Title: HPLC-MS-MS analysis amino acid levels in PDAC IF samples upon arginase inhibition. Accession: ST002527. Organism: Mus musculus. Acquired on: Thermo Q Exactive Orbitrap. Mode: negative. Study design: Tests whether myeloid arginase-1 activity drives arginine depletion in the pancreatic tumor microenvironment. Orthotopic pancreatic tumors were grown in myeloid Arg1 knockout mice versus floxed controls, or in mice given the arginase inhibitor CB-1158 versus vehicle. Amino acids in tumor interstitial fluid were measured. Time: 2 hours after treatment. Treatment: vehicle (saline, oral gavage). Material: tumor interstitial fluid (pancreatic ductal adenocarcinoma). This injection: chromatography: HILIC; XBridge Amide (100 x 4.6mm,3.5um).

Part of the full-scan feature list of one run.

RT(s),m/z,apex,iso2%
307,313.239,6.8e4,-
307,227.129,6.8e4,-
307,227.165,6.1e4,-
307,315.254,6.0e4,-
307,197.118,5.8e4,-
307,155.072,5.3e4,-
307,180.067,4.8e4,-
307,243.197,4.5e4,-
307,343.140,4.4e4,-
307,241.145,4.3e4,-
307,483.152,4.2e4,-
307,170.046,3.9e4,-
307,341.271,3.7e4,-
307,149.025,3.7e4,-
307,217.012,3.5e4,-
307,181.087,3.5e4,-
307,257.140,3.4e4,-
308,303.072,6.0e5,-
308,190.949,5.9e5,-
308,202.051,5.8e5,-
308,414.214,5.3e5,-
308,229.058,4.6e5,-
308,333.208,3.6e5,-
308,481.281,2.4e5,-
308,353.234,2.2e5,-
308,227.033,2.1e5,-
308,211.059,1.6e5,-
308,95.025,1.5e5,-
308,173.119,1.4e5,-
308,135.076,1.4e5,-
308,114.020,1.2e5,-
308,205.035,1.2e5,-
308,226.145,1.2e5,-
308,315.197,1.1e5,-
308,285.207,1.0e5,-
308,228.161,7.3e4,-
308,287.223,7.2e4,-
308,307.140,7.2e4,-
308,209.118,7.1e4,-
308,283.096,7.1e4,-
308,329.234,7.0e4,-
308,101.033,6.9e4,-
308,233.118,6.7e4,-
308,87.020,6.6e4,-
308,281.176,6.1e4,-
308,317.197,5.8e4,-
308,239.129,4.7e4,-
308,251.129,4.4e4,-
308,162.056,4.2e4,-
308,201.113,4.1e4,-
308,399.189,4.0e4,-
308,255.160,3.9e4,-
308,337.239,3.1e4,-
308,199.098,2.9e4,-
308,186.077,2.4e4,-
309,389.192,4.4e5,-
309,164.035,2.9e5,-
309,101.061,2.6e5,-
309,209.082,2.2e5,-
309,178.051,1.6e5,-
309,355.224,1.4e5,-
309,193.108,8.3e4,-
309,165.056,7.4e4,-
309,199.091,5.7e4,-
309,339.255,4.6e4,-
309,347.154,2.8e4,-
309,207.066,2.8e4,-
309,150.002,2.0e4,-
311,487.237,1.9e5,-
311,224.033,4.8e4,-
311,127.077,3.8e4,-
311,96.970,3.6e4,-
311,243.009,2.6e4,-
312,165.019,2.5e5,-
312,197.808,7.9e4,-
312,195.811,5.8e4,-
312,153.019,3.5e4,-
312,349.239,3.2e4,-
314,156.998,7.5e4,-
314,367.038,5.1e4,-
314,327.040,5.0e4,-
314,154.037,4.9e4,-
314,80.965,4.7e4,-
314,113.061,2.7e4,-
314,268.023,2.7e4,-
314,308.008,2.5e4,-
314,269.080,2.4e4,-
314,141.062,2.4e4,-
315,225.161,4.0e5,-
315,288.157,2.5e5,-
315,498.290,1.9e5,-
315,271.166,1.6e5,-
315,79.958,1.5e5,-
315,268.167,1.0e5,-
315,136.012,9.3e4,-
315,167.837,8.9e4,-
315,169.834,8.7e4,-
315,311.169,6.3e4,-
315,212.033,3.7e4,-
315,232.989,3.3e4,-
